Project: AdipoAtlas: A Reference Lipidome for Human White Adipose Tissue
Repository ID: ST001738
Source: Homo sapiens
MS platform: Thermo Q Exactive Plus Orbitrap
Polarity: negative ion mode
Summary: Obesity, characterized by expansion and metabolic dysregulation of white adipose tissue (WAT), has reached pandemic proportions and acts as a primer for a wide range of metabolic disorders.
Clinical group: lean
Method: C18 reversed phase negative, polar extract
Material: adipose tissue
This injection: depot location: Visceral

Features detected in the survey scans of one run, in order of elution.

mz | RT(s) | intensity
443.198 | 295 | 1.4e5
433.169 | 295 | 1.0e5
386.249 | 295 | 9.7e4
415.248 | 295 | 4.2e4
116.921 | 296 | 1.4e5
158.975 | 296 | 1.1e6
115.921 | 296 | 1.1e6
511.185 | 296 | 4.8e4
381.198 | 296 | 3.9e4
414.244 | 298 | 1.9e5
136.872 | 298 | 5.2e4
134.875 | 298 | 5.1e4
206.973 | 299 | 7.0e5
294.953 | 299 | 1.3e5
249.150 | 299 | 1.2e5
356.924 | 300 | 3.6e4
294.953 | 300 | 1.2e5
588.331 | 301 | 1.9e5
521.333 | 301 | 3.5e4
425.137 | 302 | 3.7e4
288.937 | 302 | 8.2e4
422.328 | 302 | 7.1e4
433.281 | 303 | 6.6e4
500.278 | 305 | 1.2e5
297.243 | 305 | 9.7e4
345.228 | 305 | 7.8e4
389.255 | 305 | 8.1e4
257.176 | 306 | 1.2e5
385.141 | 307 | 5.3e4
501.282 | 307 | 3.5e4
206.973 | 308 | 7.4e5
123.902 | 308 | 4.1e4
356.924 | 308 | 3.4e4
288.937 | 309 | 8.7e4
197.902 | 311 | 4.8e4
564.331 | 311 | 6.0e5
227.894 | 311 | 4.2e4
566.337 | 311 | 3.4e4
700.306 | 312 | 3.6e4
565.334 | 313 | 1.8e5
632.318 | 313 | 7.6e4
526.315 | 313 | 5.9e4
125.873 | 314 | 8.4e4
295.228 | 314 | 6.9e4
476.278 | 316 | 9.1e4
347.172 | 316 | 7.2e4
163.897 | 316 | 5.9e4
178.978 | 316 | 1.1e6
288.937 | 316 | 7.7e4
127.870 | 316 | 5.9e4
264.160 | 317 | 2.5e5
239.949 | 317 | 7.3e4
225.897 | 318 | 1.2e5
309.186 | 318 | 7.4e4
475.175 | 319 | 4.5e4
294.953 | 321 | 1.3e5
217.865 | 321 | 1.2e5
265.164 | 321 | 4.3e4
339.200 | 321 | 1.1e6
407.187 | 321 | 1.3e5
288.937 | 321 | 8.6e4
205.840 | 321 | 7.7e4
356.925 | 321 | 3.5e4
215.868 | 323 | 1.9e5
356.924 | 328 | 3.5e4
299.259 | 330 | 9.8e4
271.228 | 330 | 7.4e4
338.209 | 330 | 7.2e4
328.098 | 330 | 6.5e4
358.260 | 332 | 3.5e4
337.206 | 332 | 4.1e5
405.193 | 333 | 5.2e4
356.924 | 333 | 3.4e4
288.937 | 333 | 8.4e4
388.253 | 336 | 4.7e4
364.244 | 337 | 3.4e4
372.275 | 338 | 4.9e5
294.953 | 338 | 1.6e5
230.766 | 338 | 5.5e4
178.978 | 338 | 1.1e6
288.937 | 338 | 8.8e4
362.247 | 339 | 8.6e4
396.891 | 340 | 6.6e4
269.212 | 340 | 3.8e4
387.156 | 342 | 7.4e4
416.374 | 343 | 7.9e5
356.924 | 343 | 4.3e4
206.973 | 344 | 6.4e5
288.936 | 344 | 8.4e4
417.378 | 345 | 2.0e5
207.837 | 345 | 8.8e4
288.937 | 346 | 8.6e4
178.978 | 349 | 1.0e6
288.937 | 349 | 8.7e4
394.296 | 350 | 7.8e4
299.259 | 350 | 7.7e4
178.978 | 354 | 1.1e6
540.331 | 354 | 6.3e5
206.973 | 354 | 6.3e5
608.318 | 354 | 8.1e4
676.306 | 354 | 4.7e4
590.346 | 354 | 4.0e4
288.936 | 355 | 7.8e4
509.288 | 355 | 5.5e4
381.232 | 357 | 2.1e5
234.761 | 357 | 5.0e4
132.923 | 357 | 3.3e4
294.953 | 361 | 1.5e5
232.764 | 361 | 5.9e4
243.953 | 361 | 4.8e4
271.228 | 364 | 1.1e5
288.937 | 364 | 9.4e4
310.931 | 367 | 4.9e5
386.197 | 367 | 7.6e4
572.852 | 367 | 3.4e4
447.352 | 367 | 3.4e4
255.233 | 367 | 5.1e4
167.837 | 368 | 6.5e4
709.365 | 369 | 4.3e4
573.390 | 370 | 7.9e5
425.258 | 370 | 9.9e4
641.378 | 370 | 9.0e4
598.854 | 370 | 4.2e4
572.384 | 371 | 4.7e4
158.975 | 372 | 7.0e5
356.925 | 372 | 3.8e4
360.276 | 372 | 5.3e4
288.936 | 373 | 8.2e4
178.978 | 375 | 1.0e6
473.282 | 375 | 1.4e5
567.350 | 375 | 5.6e4
485.338 | 376 | 4.9e4
178.978 | 379 | 1.0e6
608.318 | 379 | 4.0e5
269.212 | 379 | 6.1e4
469.284 | 379 | 5.7e4
677.309 | 379 | 5.2e4
806.264 | 379 | 3.5e4
288.937 | 380 | 7.4e4
598.289 | 380 | 5.0e4
374.291 | 381 | 7.6e5
134.865 | 381 | 6.8e5
676.305 | 381 | 1.7e5
364.262 | 381 | 1.1e5
744.293 | 381 | 8.6e4
530.302 | 381 | 8.4e4
670.289 | 381 | 5.9e4
480.309 | 381 | 5.5e4
738.276 | 381 | 4.8e4
812.281 | 381 | 4.1e4
666.277 | 381 | 3.9e4
592.293 | 381 | 3.6e4
687.411 | 382 | 5.4e4
452.278 | 384 | 4.5e4
134.865 | 386 | 6.9e5
288.937 | 387 | 8.4e4
158.975 | 391 | 6.4e5
134.865 | 391 | 7.0e5
641.378 | 391 | 4.0e5
572.384 | 391 | 2.0e5
709.365 | 391 | 1.7e5
563.361 | 391 | 6.9e4
513.368 | 391 | 4.8e4
206.973 | 392 | 6.7e5
642.381 | 393 | 1.3e5
777.353 | 393 | 8.5e4
710.369 | 393 | 6.2e4
703.348 | 393 | 4.9e4
158.977 | 394 | 5.8e5
321.210 | 394 | 2.9e5
389.198 | 394 | 4.0e4
631.349 | 395 | 5.3e4
771.335 | 395 | 4.2e4
372.275 | 397 | 7.5e4
568.353 | 397 | 4.9e4
839.323 | 397 | 3.7e4
845.340 | 398 | 3.4e4
635.337 | 399 | 3.7e4
566.346 | 400 | 9.0e5
485.338 | 400 | 2.5e5
634.334 | 400 | 1.1e5
702.321 | 400 | 4.8e4
376.262 | 402 | 7.4e4
478.294 | 403 | 1.0e5
387.295 | 403 | 8.6e4
178.978 | 404 | 9.3e5
288.937 | 404 | 7.9e4
294.953 | 404 | 1.4e5
386.291 | 405 | 3.6e5
356.924 | 405 | 3.5e4
288.937 | 411 | 1.1e5
498.848 | 415 | 3.4e4
169.833 | 415 | 5.5e4
417.286 | 416 | 4.1e4
243.953 | 416 | 5.2e4
242.943 | 418 | 1.0e6
134.865 | 418 | 7.2e5
271.228 | 418 | 6.8e4
356.924 | 418 | 4.5e4
288.937 | 418 | 8.4e4
294.953 | 420 | 1.7e5
310.931 | 420 | 5.6e5
178.978 | 421 | 8.0e5
288.937 | 421 | 9.4e4
301.217 | 422 | 7.1e4
387.156 | 423 | 5.4e4
178.978 | 425 | 7.7e5
524.336 | 425 | 2.3e5
355.285 | 426 | 3.5e4
178.978 | 427 | 7.2e5
285.207 | 427 | 5.9e4
172.958 | 429 | 5.2e4
178.978 | 430 | 6.7e5
310.931 | 430 | 5.0e5
288.937 | 432 | 8.7e4
436.283 | 432 | 1.9e5
178.978 | 434 | 7.3e5
242.943 | 436 | 1.0e6
178.978 | 437 | 7.3e5
226.963 | 437 | 8.9e4
653.406 | 438 | 2.0e5
390.268 | 438 | 3.2e4
288.937 | 439 | 9.2e4
178.978 | 441 | 7.9e5
526.351 | 441 | 7.6e4
550.351 | 443 | 3.2e4
377.237 | 444 | 3.8e4
718.417 | 444 | 3.8e4
655.422 | 446 | 7.8e5
134.865 | 446 | 7.6e5
691.398 | 446 | 1.5e5
701.427 | 446 | 1.9e5
430.860 | 447 | 3.5e4
388.307 | 447 | 3.4e4
462.299 | 449 | 6.8e4
554.346 | 449 | 4.0e4
288.937 | 451 | 8.8e4
178.978 | 452 | 7.5e5
226.918 | 452 | 3.7e4
352.912 | 453 | 4.7e4
344.281 | 454 | 4.2e4
552.367 | 454 | 4.5e4
576.864 | 455 | 1.0e5
356.925 | 462 | 4.6e4
297.243 | 463 | 4.5e4
178.978 | 463 | 6.8e5
158.975 | 465 | 8.6e5
356.130 | 465 | 5.3e4
288.937 | 467 | 9.5e4
436.877 | 467 | 9.0e4
465.322 | 467 | 4.5e4
178.978 | 468 | 6.9e5
327.233 | 472 | 4.0e5
328.236 | 474 | 9.7e4
370.296 | 474 | 3.5e4
271.228 | 475 | 7.7e4
582.881 | 475 | 1.4e5
134.865 | 476 | 7.9e5
288.937 | 476 | 9.9e4
598.854 | 476 | 4.8e4
393.214 | 477 | 6.5e4
695.416 | 477 | 7.8e4
650.868 | 477 | 7.2e4
178.978 | 478 | 7.2e5
242.943 | 479 | 1.1e6
696.420 | 479 | 3.5e4
337.275 | 480 | 5.8e4
697.432 | 484 | 2.4e5
743.438 | 484 | 7.0e4
733.409 | 484 | 6.0e4
382.145 | 484 | 4.7e4
134.865 | 488 | 7.6e5
568.362 | 488 | 2.6e5
636.350 | 488 | 3.9e4
416.302 | 491 | 1.1e5
356.924 | 492 | 3.9e4
438.874 | 492 | 3.2e4
158.977 | 493 | 8.0e5
288.936 | 493 | 9.7e4
406.273 | 493 | 5.4e4
437.212 | 494 | 3.4e4
501.178 | 495 | 6.0e4
485.201 | 495 | 3.7e4
371.220 | 495 | 1.2e5
569.166 | 495 | 4.8e4
637.153 | 495 | 4.3e4
433.191 | 496 | 7.4e4
299.259 | 496 | 4.7e4
439.208 | 497 | 7.0e4
432.161 | 497 | 5.0e4
288.937 | 498 | 8.6e4
178.978 | 499 | 6.1e5
288.936 | 502 | 8.8e4
504.864 | 503 | 7.3e4
644.851 | 503 | 5.8e4
560.886 | 504 | 3.4e4
242.943 | 505 | 1.1e6
508.876 | 505 | 1.4e5
297.243 | 505 | 8.6e4
588.898 | 505 | 8.1e4
718.856 | 505 | 3.7e4
356.924 | 505 | 5.0e4
712.839 | 505 | 4.0e4
279.244 | 505 | 3.8e4
572.852 | 506 | 5.8e4
578.869 | 506 | 4.2e4
588.837 | 506 | 3.3e4
178.978 | 507 | 6.7e5
288.936 | 507 | 8.4e4
530.867 | 507 | 6.5e4
158.975 | 512 | 8.6e5
329.249 | 513 | 1.4e5
158.975 | 516 | 9.8e5
349.242 | 516 | 2.8e5
636.350 | 516 | 1.9e5
408.161 | 516 | 1.4e5
704.337 | 516 | 9.6e4
413.213 | 516 | 5.5e4
461.201 | 516 | 5.4e4
558.333 | 516 | 4.2e4
398.132 | 516 | 3.4e4
477.178 | 516 | 6.0e4
417.229 | 516 | 3.4e4
158.977 | 517 | 9.4e5
409.191 | 517 | 6.1e4
545.166 | 517 | 5.9e4
279.233 | 517 | 3.8e5
613.153 | 517 | 6.6e4
441.207 | 517 | 4.0e4
347.220 | 517 | 4.0e4
772.324 | 518 | 4.1e4
681.140 | 518 | 3.8e4
419.180 | 522 | 1.5e5
178.978 | 522 | 5.8e5
480.310 | 522 | 8.9e4
739.443 | 522 | 6.0e4
737.427 | 522 | 3.9e4
178.978 | 526 | 6.0e5
134.866 | 528 | 3.2e5
175.969 | 528 | 3.7e4
524.849 | 528 | 3.3e4
396.218 | 528 | 5.0e5
108.935 | 531 | 1.5e5
146.966 | 537 | 1.1e5
215.868 | 539 | 7.2e4
427.234 | 539 | 3.4e4
295.954 | 539 | 3.4e4
125.873 | 540 | 3.8e4
197.963 | 542 | 5.5e4
166.924 | 543 | 8.9e4
178.978 | 544 | 5.7e5
436.877 | 544 | 1.1e5
474.380 | 544 | 1.0e5
352.912 | 544 | 5.4e4
217.865 | 544 | 5.0e4
395.908 | 544 | 4.7e4
327.921 | 544 | 3.8e4
134.866 | 545 | 3.3e5
516.442 | 545 | 8.1e4
329.249 | 548 | 7.8e4
463.896 | 549 | 3.7e4
419.180 | 550 | 9.7e4
259.934 | 550 | 5.3e4
299.259 | 550 | 4.6e4
368.890 | 553 | 1.7e5
508.876 | 553 | 1.6e5
305.249 | 553 | 5.3e4
509.190 | 554 | 4.1e4
313.239 | 554 | 3.9e4
442.206 | 557 | 4.3e5
539.102 | 557 | 3.6e4
243.947 | 557 | 6.0e4
640.839 | 557 | 4.0e4
134.865 | 559 | 9.2e5
536.884 | 559 | 5.0e4
560.886 | 559 | 4.9e4
311.934 | 559 | 4.8e4
514.893 | 559 | 3.4e5
582.881 | 559 | 2.0e5
372.901 | 559 | 1.4e5
588.898 | 559 | 1.3e5
718.856 | 559 | 5.4e4
712.839 | 559 | 5.2e4
498.916 | 559 | 4.8e4
786.843 | 559 | 3.7e4
561.252 | 559 | 3.5e4
628.873 | 559 | 3.3e4
542.328 | 559 | 3.2e4
656.885 | 560 | 5.5e4
443.349 | 560 | 7.2e4
470.366 | 560 | 7.0e4
134.865 | 562 | 9.2e5
604.872 | 562 | 3.5e4
341.306 | 564 | 3.3e5
405.268 | 564 | 9.4e4
409.293 | 564 | 4.3e4
134.865 | 565 | 9.3e5
468.897 | 565 | 6.4e4
442.894 | 568 | 1.1e5
154.919 | 568 | 5.3e4
